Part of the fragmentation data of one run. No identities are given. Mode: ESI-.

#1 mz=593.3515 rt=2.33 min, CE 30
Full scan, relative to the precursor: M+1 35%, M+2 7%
> 395.253 (21)
> 516.309 (98)
> 534.313 (46)
> 566.342 (1000)
> 593.353 (599)

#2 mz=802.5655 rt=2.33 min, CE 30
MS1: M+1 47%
> 279.226 (41)
> 303.232 (20)
> 681.485 (26)
> 682.493 (21)
> 728.555 (1000)
> 750.523 (37)
> 750.550 (50)
> 752.553 (426)
> 784.543 (31)

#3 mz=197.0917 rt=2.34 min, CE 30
> 42.000 (406)
> 45.993 (188)
> 59.014 (1000)
> 61.992 (29)
> 97.039 (36)
> 111.008 (58)
> 119.018 (523)
> 122.004 (204)
> 150.015 (45)
> 180.016 (49)

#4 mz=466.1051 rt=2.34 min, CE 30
> 78.959 (242)
> 196.036 (668)
> 267.263 (111)
> 269.269 (112)
> 274.087 (113)
> 404.261 (411)
> 406.281 (412)
> 439.282 (1000)

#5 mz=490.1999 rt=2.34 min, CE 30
> 57.972 (118)
> 59.016 (159)
> 61.988 (122)
> 112.042 (219)
> 180.065 (208)
> 196.038 (145)
> 235.089 (238)
> 293.278 (222)
> 308.131 (182)
> 308.148 (1000)

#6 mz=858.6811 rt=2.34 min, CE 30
> 283.237 (22)
> 317.208 (24)
> 327.229 (224)
> 737.547 (34)
> 739.510 (52)
> 764.555 (46)
> 766.534 (105)
> 780.551 (48)
> 784.569 (1000)
> 796.609 (24)

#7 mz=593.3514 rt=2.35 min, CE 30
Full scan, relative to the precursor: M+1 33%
> 395.257 (35)
> 516.306 (60)
> 534.323 (37)
> 566.342 (1000)
> 593.356 (512)

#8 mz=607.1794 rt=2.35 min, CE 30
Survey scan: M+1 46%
> 492.343 (88)
> 503.172 (76)
> 529.468 (26)
> 531.164 (1000)
> 548.331 (40)
> 563.192 (90)
> 566.348 (70)
> 580.352 (303)
> 593.352 (34)

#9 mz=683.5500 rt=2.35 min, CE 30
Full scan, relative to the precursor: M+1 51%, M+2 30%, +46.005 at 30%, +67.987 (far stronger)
> 59.015 (79)
> 78.959 (69)
> 102.058 (247)
> 279.232 (43)
> 377.244 (1000)
> 531.167 (59)
> 547.172 (60)
> 623.507 (193)

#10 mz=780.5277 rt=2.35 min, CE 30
> 303.227 (255)
> 331.260 (339)
> 464.311 (196)
> 494.350 (292)
> 659.492 (195)
> 721.458 (231)
> 721.481 (271)
> 728.572 (314)
> 730.566 (1000)
> 762.503 (474)

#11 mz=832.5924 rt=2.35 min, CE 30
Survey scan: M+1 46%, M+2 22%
> 301.215 (67)
> 685.507 (32)
> 711.517 (46)
> 712.529 (67)
> 724.533 (113)
> 757.598 (42)
> 758.582 (1000)
> 770.614 (44)
> 780.602 (64)
> 800.548 (31)

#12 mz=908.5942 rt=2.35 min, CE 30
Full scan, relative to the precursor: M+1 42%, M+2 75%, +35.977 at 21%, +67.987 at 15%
> 141.016 (578)
> 723.490 (255)
> 725.537 (703)
> 752.564 (293)
> 761.482 (393)
> 770.578 (856)
> 834.632 (309)
> 844.615 (1000)
> 849.531 (346)
> 908.591 (572)

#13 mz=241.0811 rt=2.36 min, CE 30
> 59.017 (1000)
> 61.019 (610)
> 61.990 (205)

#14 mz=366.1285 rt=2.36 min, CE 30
> 61.989 (482)
> 87.005 (1000)
> 124.039 (512)
> 182.045 (620)

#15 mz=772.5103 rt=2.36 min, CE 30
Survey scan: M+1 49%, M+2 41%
> 293.171 (19)
> 325.179 (7)
> 325.200 (61)
> 325.224 (6)
> 464.310 (19)
> 607.183 (6)
> 698.509 (77)
> 712.485 (7)
> 772.513 (1000)

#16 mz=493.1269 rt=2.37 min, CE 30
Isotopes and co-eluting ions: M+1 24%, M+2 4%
> 45.992 (22)
> 59.011 (100)
> 61.988 (1000)
> 225.057 (196)

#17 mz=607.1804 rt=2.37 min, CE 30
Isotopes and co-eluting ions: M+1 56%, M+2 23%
> 61.987 (23)
> 492.349 (123)
> 503.157 (43)
> 529.489 (22)
> 531.158 (1000)
> 531.214 (25)
> 532.180 (33)
> 535.202 (22)
> 563.205 (86)
> 580.366 (165)

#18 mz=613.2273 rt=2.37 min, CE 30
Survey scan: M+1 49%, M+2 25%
> 331.266 (8)
> 537.216 (97)
> 581.197 (35)
> 611.282 (7)
> 613.225 (1000)

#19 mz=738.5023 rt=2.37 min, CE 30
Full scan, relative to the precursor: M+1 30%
> 168.045 (24)
> 275.201 (165)
> 377.242 (27)
> 555.279 (1000)
> 613.213 (80)
> 613.242 (80)
> 664.459 (24)
> 738.501 (895)

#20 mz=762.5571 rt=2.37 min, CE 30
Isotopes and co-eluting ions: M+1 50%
> 239.199 (28)
> 559.461 (29)
> 608.165 (30)
> 686.336 (32)
> 688.438 (108)
> 688.522 (1000)
> 702.535 (162)
> 744.489 (25)
> 744.522 (67)
> 762.556 (126)

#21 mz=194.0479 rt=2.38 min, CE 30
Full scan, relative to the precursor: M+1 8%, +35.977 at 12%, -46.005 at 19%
> 96.958 (1000)

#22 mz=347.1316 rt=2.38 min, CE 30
> 57.978 (69)
> 65.999 (368)
> 112.043 (498)
> 155.072 (45)
> 159.034 (251)
> 176.042 (264)
> 248.972 (1000)

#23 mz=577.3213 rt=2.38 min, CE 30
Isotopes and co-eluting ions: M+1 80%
> 253.084 (20)
> 299.023 (22)
> 299.044 (66)
> 462.295 (1000)
> 490.283 (233)
> 532.302 (44)
> 550.270 (30)
> 550.305 (990)

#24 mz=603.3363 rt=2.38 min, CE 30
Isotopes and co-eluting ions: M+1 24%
> 253.090 (536)
> 307.190 (240)
> 488.308 (1000)
> 550.307 (49)
> 576.304 (152)
> 576.329 (632)

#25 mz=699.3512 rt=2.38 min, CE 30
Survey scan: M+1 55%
> 301.213 (317)
> 397.122 (1000)
> 397.148 (303)
> 415.125 (186)
> 415.147 (651)
> 495.438 (339)
> 496.419 (136)
> 496.452 (68)
> 531.163 (70)
> 569.159 (290)

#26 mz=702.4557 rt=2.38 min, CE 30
> 141.018 (50)
> 218.103 (25)
> 236.117 (65)
> 253.214 (207)
> 365.320 (96)
> 409.303 (672)
> 583.358 (102)
> 628.417 (1000)
> 675.363 (164)

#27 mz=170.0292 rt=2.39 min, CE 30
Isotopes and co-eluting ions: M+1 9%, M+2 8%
> 98.956 (1000)

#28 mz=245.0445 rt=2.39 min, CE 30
> 59.014 (37)
> 60.022 (23)
> 60.991 (30)
> 61.989 (1000)
> 95.952 (29)
> 96.960 (120)
> 123.976 (54)
> 155.038 (61)
> 168.039 (25)
> 171.030 (51)

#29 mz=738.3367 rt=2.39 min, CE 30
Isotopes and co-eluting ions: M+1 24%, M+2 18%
> 535.475 (26)
> 555.286 (1000)
> 664.423 (36)

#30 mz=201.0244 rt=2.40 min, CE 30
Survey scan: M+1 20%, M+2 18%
> 59.014 (1000)

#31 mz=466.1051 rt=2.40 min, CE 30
> 97.028 (784)
> 112.037 (1000)
> 138.059 (818)
> 179.062 (399)
> 201.019 (141)
> 268.271 (814)

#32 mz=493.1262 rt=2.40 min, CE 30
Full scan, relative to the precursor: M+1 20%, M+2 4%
> 61.988 (1000)
> 179.062 (37)
> 266.164 (30)
> 282.242 (61)

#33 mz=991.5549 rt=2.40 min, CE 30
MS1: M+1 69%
> 275.200 (241)
> 301.218 (41)
> 379.123 (156)
> 397.129 (181)
> 629.319 (56)
> 655.324 (732)
> 673.341 (305)
> 675.347 (69)
> 681.342 (57)
> 931.543 (1000)

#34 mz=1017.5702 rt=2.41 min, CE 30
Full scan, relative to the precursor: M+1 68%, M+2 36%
> 275.201 (114)
> 301.214 (256)
> 379.121 (102)
> 397.133 (216)
> 655.324 (268)
> 655.342 (111)
> 673.337 (105)
> 681.345 (440)
> 699.358 (196)
> 957.556 (1000)

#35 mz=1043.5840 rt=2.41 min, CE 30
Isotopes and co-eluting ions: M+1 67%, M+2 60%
> 379.123 (131)
> 655.329 (125)
> 673.343 (389)
> 681.347 (192)
> 707.365 (333)
> 725.365 (156)
> 860.606 (484)
> 957.551 (293)
> 983.536 (268)
> 983.574 (1000)

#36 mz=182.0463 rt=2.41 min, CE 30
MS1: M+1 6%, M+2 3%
> 54.037 (62)
> 79.956 (139)
> 96.960 (1000)
> 98.955 (169)

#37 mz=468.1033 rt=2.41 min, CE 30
> 61.991 (77)
> 125.023 (877)
> 212.057 (1000)

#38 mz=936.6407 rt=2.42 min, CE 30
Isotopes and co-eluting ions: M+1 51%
> 448.313 (248)
> 633.452 (139)
> 634.359 (400)
> 690.502 (190)
> 774.525 (806)
> 814.607 (354)
> 846.614 (401)
> 862.621 (1000)
> 876.627 (674)
> 936.636 (253)

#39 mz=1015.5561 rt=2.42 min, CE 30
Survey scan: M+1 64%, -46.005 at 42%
> 301.214 (77)
> 397.130 (221)
> 415.144 (84)
> 653.316 (80)
> 671.332 (57)
> 681.339 (74)
> 699.356 (1000)
> 832.551 (46)
> 832.577 (52)
> 955.537 (338)

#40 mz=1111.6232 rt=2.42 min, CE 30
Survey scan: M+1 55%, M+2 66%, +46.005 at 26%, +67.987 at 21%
> 126.054 (96)
> 153.064 (583)
> 155.084 (213)
> 397.115 (43)
> 699.359 (170)
> 957.541 (696)
> 957.566 (663)
> 1111.628 (1000)

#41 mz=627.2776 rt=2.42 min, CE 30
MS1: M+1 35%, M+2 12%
> 328.236 (15)
> 551.190 (30)
> 553.307 (54)
> 565.188 (18)
> 595.188 (49)
> 627.275 (1000)

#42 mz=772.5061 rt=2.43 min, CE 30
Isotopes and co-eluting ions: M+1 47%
> 293.167 (21)
> 325.195 (54)
> 764.513 (10)
> 772.509 (1000)

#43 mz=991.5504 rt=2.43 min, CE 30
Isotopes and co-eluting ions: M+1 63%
> 275.199 (237)
> 379.121 (84)
> 397.131 (167)
> 415.135 (27)
> 629.320 (27)
> 655.327 (575)
> 673.347 (317)
> 681.348 (56)
> 699.362 (57)
> 931.537 (1000)

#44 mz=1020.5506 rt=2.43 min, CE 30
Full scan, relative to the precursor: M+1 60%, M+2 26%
> 61.989 (516)
> 301.211 (45)
> 397.135 (53)
> 655.330 (42)
> 657.354 (51)
> 957.554 (86)
> 959.548 (42)
> 960.537 (60)
> 960.566 (228)
> 1020.549 (1000)

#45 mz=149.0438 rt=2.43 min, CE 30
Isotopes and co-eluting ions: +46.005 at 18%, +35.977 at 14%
> 59.015 (1000)

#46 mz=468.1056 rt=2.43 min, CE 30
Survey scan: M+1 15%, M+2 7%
> 61.987 (135)
> 89.022 (324)
> 112.041 (364)
> 125.025 (960)
> 125.031 (480)
> 136.061 (200)
> 212.054 (1000)
> 212.168 (125)
> 278.177 (143)
> 397.259 (685)

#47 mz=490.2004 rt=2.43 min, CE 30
> 112.039 (339)
> 125.022 (259)
> 139.033 (42)
> 149.042 (217)
> 180.067 (334)
> 248.115 (421)
> 287.108 (121)
> 308.147 (1000)
> 338.152 (196)
> 392.203 (70)

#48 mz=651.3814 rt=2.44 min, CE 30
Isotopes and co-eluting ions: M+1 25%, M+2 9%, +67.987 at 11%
> 397.129 (70)
> 439.256 (268)
> 440.296 (24)
> 454.282 (50)
> 511.328 (105)
> 571.268 (236)
> 571.295 (264)
> 615.303 (29)
> 624.361 (1000)
> 651.373 (149)

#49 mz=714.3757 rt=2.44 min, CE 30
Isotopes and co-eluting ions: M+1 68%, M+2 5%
> 61.989 (250)
> 510.460 (48)
> 624.353 (106)
> 624.381 (212)
> 651.366 (703)
> 651.388 (1000)
> 654.246 (352)
> 714.374 (113)

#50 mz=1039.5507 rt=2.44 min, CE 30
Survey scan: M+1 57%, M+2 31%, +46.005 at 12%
> 275.195 (32)
> 744.469 (98)
> 744.487 (65)
> 744.566 (39)
> 856.657 (56)
> 979.482 (30)
> 979.531 (462)
> 979.558 (90)
> 995.535 (45)
> 1039.550 (1000)

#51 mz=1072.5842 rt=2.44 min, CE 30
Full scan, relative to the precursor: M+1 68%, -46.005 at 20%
> 61.988 (1000)
> 380.125 (198)
> 952.473 (941)
> 1012.569 (323)

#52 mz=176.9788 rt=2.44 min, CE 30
> 75.008 (1000)

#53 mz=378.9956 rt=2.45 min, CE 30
> 59.016 (512)
> 258.958 (1000)
> 283.265 (448)
> 318.994 (634)

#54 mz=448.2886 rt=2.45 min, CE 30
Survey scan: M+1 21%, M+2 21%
> 61.988 (435)
> 265.150 (1000)
> 292.189 (315)

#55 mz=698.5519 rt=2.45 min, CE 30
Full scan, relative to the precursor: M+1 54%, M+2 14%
> 59.014 (38)
> 495.433 (1000)
> 495.479 (47)
> 495.510 (23)

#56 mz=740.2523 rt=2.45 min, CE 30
> 537.475 (182)
> 537.496 (274)
> 555.193 (119)
> 555.272 (159)
> 556.288 (159)
> 557.289 (504)
> 627.205 (1000)
> 628.209 (282)
> 628.230 (226)
> 690.509 (281)

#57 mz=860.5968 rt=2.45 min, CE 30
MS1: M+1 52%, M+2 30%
> 283.209 (9)
> 464.317 (13)
> 772.510 (39)
> 785.556 (8)
> 786.555 (15)
> 800.541 (10)
> 810.570 (12)
> 828.574 (135)
> 857.831 (12)
> 860.601 (1000)

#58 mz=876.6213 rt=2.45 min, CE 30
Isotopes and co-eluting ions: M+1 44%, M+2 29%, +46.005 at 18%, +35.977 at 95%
> 365.257 (178)
> 774.517 (552)
> 774.545 (207)
> 802.516 (211)
> 802.549 (492)
> 814.587 (690)
> 816.561 (213)
> 860.565 (255)
> 860.606 (1000)
> 876.628 (385)

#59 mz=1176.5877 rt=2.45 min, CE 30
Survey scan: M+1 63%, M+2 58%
> 168.033 (79)
> 218.023 (235)
> 220.021 (51)
> 993.528 (1000)
> 993.590 (103)

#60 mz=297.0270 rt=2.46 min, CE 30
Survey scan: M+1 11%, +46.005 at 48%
> 41.998 (137)
> 57.976 (516)
> 111.000 (535)
> 138.014 (746)
> 138.093 (299)
> 150.010 (519)
> 165.021 (109)
> 182.089 (114)
> 193.013 (1000)
> 226.093 (637)

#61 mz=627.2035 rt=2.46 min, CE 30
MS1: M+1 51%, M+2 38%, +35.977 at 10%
> 328.224 (18)
> 495.155 (13)
> 551.187 (12)
> 551.200 (63)
> 553.294 (28)
> 553.326 (9)
> 554.168 (19)
> 595.151 (10)
> 595.177 (41)
> 627.206 (1000)

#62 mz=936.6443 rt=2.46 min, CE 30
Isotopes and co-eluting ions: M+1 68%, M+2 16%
> 448.316 (140)
> 633.455 (89)
> 774.496 (136)
> 774.530 (855)
> 814.600 (534)
> 846.621 (475)
> 862.616 (1000)
> 876.617 (366)
> 876.643 (428)
> 936.655 (619)

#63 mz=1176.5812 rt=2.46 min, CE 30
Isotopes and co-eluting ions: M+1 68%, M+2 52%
> 168.035 (56)
> 218.026 (284)
> 220.018 (35)
> 993.534 (1000)

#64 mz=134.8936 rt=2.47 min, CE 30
> 97.931 (85)
> 99.926 (1000)
> 134.895 (595)

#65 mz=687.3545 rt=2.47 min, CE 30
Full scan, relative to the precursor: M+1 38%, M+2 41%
> 439.260 (60)
> 466.273 (46)
> 508.449 (24)
> 624.370 (566)
> 627.218 (75)
> 651.382 (1000)
> 651.465 (22)
> 687.355 (229)

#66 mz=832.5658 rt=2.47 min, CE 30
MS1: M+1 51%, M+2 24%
> 364.190 (8)
> 744.476 (78)
> 780.596 (12)
> 782.496 (7)
> 782.533 (9)
> 782.557 (12)
> 782.597 (7)
> 800.537 (152)
> 800.616 (8)
> 832.571 (1000)

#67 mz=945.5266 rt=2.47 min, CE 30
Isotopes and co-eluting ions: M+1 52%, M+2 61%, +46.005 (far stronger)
> 758.598 (5)
> 832.567 (39)
> 855.626 (5)
> 909.565 (8)
> 942.511 (6)
> 945.530 (1000)

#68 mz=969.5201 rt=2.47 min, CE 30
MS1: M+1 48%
> 967.519 (25)
> 969.522 (1000)

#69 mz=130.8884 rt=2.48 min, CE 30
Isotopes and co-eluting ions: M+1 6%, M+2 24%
> 130.888 (1000)

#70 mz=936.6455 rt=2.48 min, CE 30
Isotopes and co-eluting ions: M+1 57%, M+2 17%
> 448.309 (197)
> 774.527 (733)
> 814.603 (549)
> 846.623 (426)
> 862.620 (1000)
> 876.573 (77)
> 876.607 (162)
> 876.631 (283)
> 876.655 (120)
> 936.659 (478)

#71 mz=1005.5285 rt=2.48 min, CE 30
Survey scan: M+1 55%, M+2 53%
> 957.557 (17)
> 990.342 (13)
> 993.531 (628)
> 1005.534 (1000)

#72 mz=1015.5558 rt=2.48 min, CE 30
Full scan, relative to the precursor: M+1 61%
> 273.182 (80)
> 301.215 (93)
> 397.129 (294)
> 653.322 (66)
> 671.327 (52)
> 681.343 (163)
> 699.357 (1000)
> 955.511 (108)
> 955.548 (326)
> 1005.545 (80)

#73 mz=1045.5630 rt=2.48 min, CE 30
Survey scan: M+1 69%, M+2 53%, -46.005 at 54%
> 301.208 (7)
> 327.235 (9)
> 397.136 (7)
> 656.339 (10)
> 681.352 (8)
> 699.356 (5)
> 985.563 (20)
> 985.592 (13)
> 1045.562 (1000)

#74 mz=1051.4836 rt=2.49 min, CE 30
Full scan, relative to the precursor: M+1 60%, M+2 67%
> 92.928 (466)
> 94.927 (24)
> 979.488 (76)
> 991.521 (51)
> 1015.495 (1000)
> 1045.567 (494)
> 1045.596 (52)
> 1051.481 (52)

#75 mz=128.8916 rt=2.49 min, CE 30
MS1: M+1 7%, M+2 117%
> 42.001 (571)
> 57.038 (665)
> 128.892 (1000)

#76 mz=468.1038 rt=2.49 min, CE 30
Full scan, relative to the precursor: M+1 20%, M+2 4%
> 89.027 (295)
> 112.041 (568)
> 125.021 (625)
> 212.054 (391)
> 217.071 (395)
> 220.056 (265)
> 229.179 (271)
> 255.228 (1000)
> 256.233 (358)
> 358.109 (846)

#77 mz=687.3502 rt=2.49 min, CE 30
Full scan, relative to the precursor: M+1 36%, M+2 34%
> 383.265 (21)
> 439.260 (52)
> 440.280 (24)
> 466.274 (62)
> 624.369 (710)
> 643.161 (20)
> 651.383 (1000)
> 687.358 (165)

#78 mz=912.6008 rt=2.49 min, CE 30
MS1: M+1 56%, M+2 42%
> 651.381 (66)
> 743.512 (68)
> 769.537 (22)
> 774.525 (58)
> 828.601 (91)
> 828.629 (40)
> 830.565 (74)
> 830.594 (40)
> 862.611 (1000)
> 912.602 (373)

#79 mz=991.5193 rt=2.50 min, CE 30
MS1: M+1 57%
> 275.200 (12)
> 379.115 (8)
> 397.131 (20)
> 655.327 (34)
> 673.338 (17)
> 699.354 (16)
> 931.537 (50)
> 955.535 (6)
> 991.516 (1000)

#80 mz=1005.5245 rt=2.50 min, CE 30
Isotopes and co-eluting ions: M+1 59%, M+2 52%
> 397.136 (9)
> 655.322 (9)
> 699.366 (6)
> 931.542 (9)
> 969.550 (6)
> 988.355 (6)
> 991.513 (154)
> 1002.314 (6)
> 1005.531 (1000)

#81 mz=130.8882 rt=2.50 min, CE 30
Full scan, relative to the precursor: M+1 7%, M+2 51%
> 130.889 (1000)

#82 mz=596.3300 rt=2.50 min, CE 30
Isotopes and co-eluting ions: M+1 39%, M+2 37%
> 218.104 (109)
> 283.238 (249)
> 327.227 (1000)
> 522.363 (46)
> 536.317 (31)
> 546.313 (157)
> 546.342 (737)
> 546.379 (31)

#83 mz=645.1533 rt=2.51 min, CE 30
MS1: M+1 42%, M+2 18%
> 503.164 (26)
> 505.177 (32)
> 531.166 (693)
> 532.169 (36)
> 533.163 (405)
> 535.196 (29)
> 563.191 (39)
> 607.184 (376)
> 609.175 (308)
> 645.161 (1000)

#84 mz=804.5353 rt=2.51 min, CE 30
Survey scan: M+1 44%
> 335.225 (61)
> 436.277 (81)
> 607.160 (51)
> 609.174 (86)
> 716.450 (82)
> 730.577 (120)
> 752.562 (183)
> 754.572 (195)
> 772.506 (73)
> 804.538 (1000)

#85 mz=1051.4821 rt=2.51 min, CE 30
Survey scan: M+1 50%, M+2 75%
> 92.927 (376)
> 94.924 (34)
> 673.327 (20)
> 965.500 (1000)
> 1015.488 (410)
> 1015.525 (50)
> 1015.561 (50)

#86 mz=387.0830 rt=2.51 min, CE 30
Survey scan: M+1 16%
> 59.013 (250)
> 127.076 (210)
> 151.995 (153)
> 155.068 (155)
> 166.013 (320)
> 171.017 (41)
> 180.029 (1000)
> 226.078 (140)
> 351.214 (582)
> 351.238 (175)

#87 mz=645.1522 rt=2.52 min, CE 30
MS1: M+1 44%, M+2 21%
> 531.161 (542)
> 533.166 (521)
> 535.187 (21)
> 563.169 (37)
> 563.191 (30)
> 565.187 (42)
> 577.133 (19)
> 607.175 (275)
> 609.181 (293)
> 645.154 (1000)

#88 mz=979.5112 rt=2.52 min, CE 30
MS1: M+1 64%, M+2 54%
> 931.550 (13)
> 967.514 (427)
> 979.514 (1000)

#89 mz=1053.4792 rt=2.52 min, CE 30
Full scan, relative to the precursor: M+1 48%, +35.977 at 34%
> 92.927 (201)
> 94.924 (864)
> 94.982 (60)
> 979.464 (308)
> 979.503 (1000)
> 1015.456 (78)
> 1015.486 (196)
> 1017.440 (39)
> 1017.474 (745)
> 1017.520 (823)

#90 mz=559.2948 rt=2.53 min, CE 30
> 227.030 (49)
> 283.268 (34)
> 307.266 (92)
> 331.260 (732)
> 509.335 (110)
> 514.299 (73)
> 523.244 (56)
> 532.302 (47)
> 535.298 (56)
> 559.292 (1000)

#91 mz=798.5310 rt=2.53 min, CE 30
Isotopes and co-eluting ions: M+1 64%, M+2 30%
> 683.504 (89)
> 771.528 (1000)

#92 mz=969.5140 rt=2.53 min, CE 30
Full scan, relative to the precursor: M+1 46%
> 969.520 (1000)

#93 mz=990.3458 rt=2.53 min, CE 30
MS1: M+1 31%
> 273.183 (134)
> 379.112 (273)
> 397.123 (297)
> 673.329 (497)
> 674.337 (496)
> 674.359 (431)
> 681.353 (133)
> 930.521 (1000)
> 979.508 (200)
> 979.532 (133)

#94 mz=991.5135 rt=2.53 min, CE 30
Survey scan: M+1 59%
> 275.198 (8)
> 397.131 (13)
> 655.328 (21)
> 673.343 (13)
> 699.356 (16)
> 931.540 (29)
> 955.542 (5)
> 991.516 (1000)

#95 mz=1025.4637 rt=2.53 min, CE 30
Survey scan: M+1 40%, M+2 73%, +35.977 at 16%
> 92.927 (47)
> 655.319 (20)
> 699.349 (22)
> 931.530 (20)
> 989.484 (34)
> 991.509 (1000)
> 1025.473 (21)

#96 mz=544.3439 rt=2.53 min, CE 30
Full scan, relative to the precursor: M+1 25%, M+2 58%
> 275.205 (48)
> 492.334 (131)
> 494.355 (1000)

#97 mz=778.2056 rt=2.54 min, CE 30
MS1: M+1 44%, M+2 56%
> 134.047 (36)
> 607.167 (70)
> 607.200 (38)
> 643.158 (1000)
> 726.511 (24)
> 742.234 (63)

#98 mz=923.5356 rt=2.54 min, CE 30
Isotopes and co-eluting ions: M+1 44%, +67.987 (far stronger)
> 397.133 (7)
> 643.153 (14)
> 887.568 (34)
> 920.669 (7)
> 923.539 (1000)

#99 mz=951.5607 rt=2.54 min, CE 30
> 659.338 (14)
> 913.582 (14)
> 915.572 (33)
> 915.635 (13)
> 943.503 (121)
> 943.548 (24)
> 944.058 (16)
> 948.528 (6)
> 951.570 (1000)

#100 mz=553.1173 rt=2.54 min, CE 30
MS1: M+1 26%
> 111.009 (101)
> 141.045 (194)
> 286.044 (1000)
> 300.064 (956)
> 360.054 (86)
> 428.068 (414)
> 428.085 (103)
> 442.064 (153)
> 442.093 (315)
> 485.205 (100)

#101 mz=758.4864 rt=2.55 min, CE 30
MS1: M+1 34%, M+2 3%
> 311.186 (20)
> 464.315 (14)
> 553.259 (10)
> 708.490 (11)
> 758.490 (1000)

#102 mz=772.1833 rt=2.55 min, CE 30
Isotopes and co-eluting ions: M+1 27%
> 498.150 (38)
> 660.135 (394)
> 660.154 (182)
> 690.155 (89)
> 734.208 (857)
> 734.269 (115)
> 736.191 (298)
> 736.221 (1000)
> 758.459 (78)
> 758.505 (117)

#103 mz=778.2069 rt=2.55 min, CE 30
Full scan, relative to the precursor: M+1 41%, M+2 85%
> 134.043 (29)
> 531.165 (61)
> 607.174 (192)
> 628.199 (36)
> 629.214 (39)
> 643.155 (1000)
> 666.183 (51)
> 740.236 (30)
> 742.225 (24)
> 742.255 (48)

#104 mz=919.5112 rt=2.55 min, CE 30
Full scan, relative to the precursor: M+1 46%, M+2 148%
> 607.316 (20)
> 643.160 (41)
> 883.548 (12)
> 916.597 (18)
> 919.509 (1000)

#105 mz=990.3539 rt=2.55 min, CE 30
> 397.127 (23)
> 673.339 (25)
> 674.343 (53)
> 967.517 (1000)

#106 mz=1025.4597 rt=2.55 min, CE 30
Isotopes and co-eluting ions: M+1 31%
> 92.926 (893)
> 397.129 (259)
> 655.342 (388)
> 681.335 (264)
> 681.361 (396)
> 699.351 (554)
> 957.550 (201)
> 957.586 (469)
> 989.452 (182)
> 989.499 (1000)

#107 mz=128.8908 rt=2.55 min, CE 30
> 128.894 (1000)

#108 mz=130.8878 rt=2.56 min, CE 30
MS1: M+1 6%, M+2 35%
> 130.888 (1000)

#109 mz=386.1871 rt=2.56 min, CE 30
> 130.087 (457)
> 156.063 (1000)
> 157.066 (376)
> 209.055 (145)
> 212.104 (437)
> 282.185 (504)

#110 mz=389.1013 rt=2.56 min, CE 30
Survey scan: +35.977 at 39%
> 59.012 (191)
> 112.040 (329)
> 127.073 (350)
> 138.983 (220)
> 139.057 (293)
> 174.026 (164)
> 180.026 (1000)
> 182.036 (251)
> 195.091 (434)
> 353.231 (817)

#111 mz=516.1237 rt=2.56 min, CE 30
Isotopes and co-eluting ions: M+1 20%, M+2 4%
> 70.029 (35)
> 148.006 (1000)
> 170.051 (23)
> 187.059 (73)
> 198.045 (50)
> 230.064 (111)
> 374.108 (34)
> 466.328 (392)

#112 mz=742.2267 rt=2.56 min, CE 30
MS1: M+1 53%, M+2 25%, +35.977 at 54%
> 134.046 (1000)
> 531.166 (478)
> 533.191 (35)
> 535.183 (35)
> 563.169 (36)
> 607.181 (484)
> 629.235 (51)
> 630.197 (120)
> 643.145 (288)
> 692.440 (53)

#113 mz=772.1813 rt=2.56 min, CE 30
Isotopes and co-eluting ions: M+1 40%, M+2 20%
> 622.177 (44)
> 660.142 (326)
> 660.163 (55)
> 690.149 (40)
> 733.858 (30)
> 734.213 (908)
> 735.246 (30)
> 736.209 (1000)
> 736.423 (48)
> 772.186 (37)

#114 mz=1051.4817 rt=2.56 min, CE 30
> 92.929 (807)
> 94.925 (129)
> 144.873 (32)
> 673.346 (137)
> 991.475 (1000)
> 1015.468 (84)
> 1015.488 (970)
> 1015.520 (759)

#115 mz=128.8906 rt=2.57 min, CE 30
> 128.896 (1000)

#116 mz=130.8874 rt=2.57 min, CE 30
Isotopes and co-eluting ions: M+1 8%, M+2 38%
> 130.882 (1000)

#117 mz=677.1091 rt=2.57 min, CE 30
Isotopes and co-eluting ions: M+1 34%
> 503.164 (237)
> 529.147 (190)
> 531.164 (932)
> 537.131 (341)
> 539.144 (107)
> 565.122 (894)
> 607.170 (260)
> 641.138 (1000)
> 643.141 (373)
> 643.161 (221)

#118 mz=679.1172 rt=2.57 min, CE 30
> 565.124 (329)
> 567.122 (452)
> 584.375 (78)
> 597.161 (94)
> 629.429 (218)
> 641.148 (269)
> 643.104 (90)
> 643.143 (432)
> 643.202 (220)
> 679.125 (1000)

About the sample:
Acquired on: ABI Sciex 6600 TripleTOF
Run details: run type: pooled QC; method: HILIC, negative mode; sample source: holobiont; material: Holobiont; chromatography: HILIC; ACQUITY UPLC BEH Amide (100 x 2.1mm,1.7um)
Project: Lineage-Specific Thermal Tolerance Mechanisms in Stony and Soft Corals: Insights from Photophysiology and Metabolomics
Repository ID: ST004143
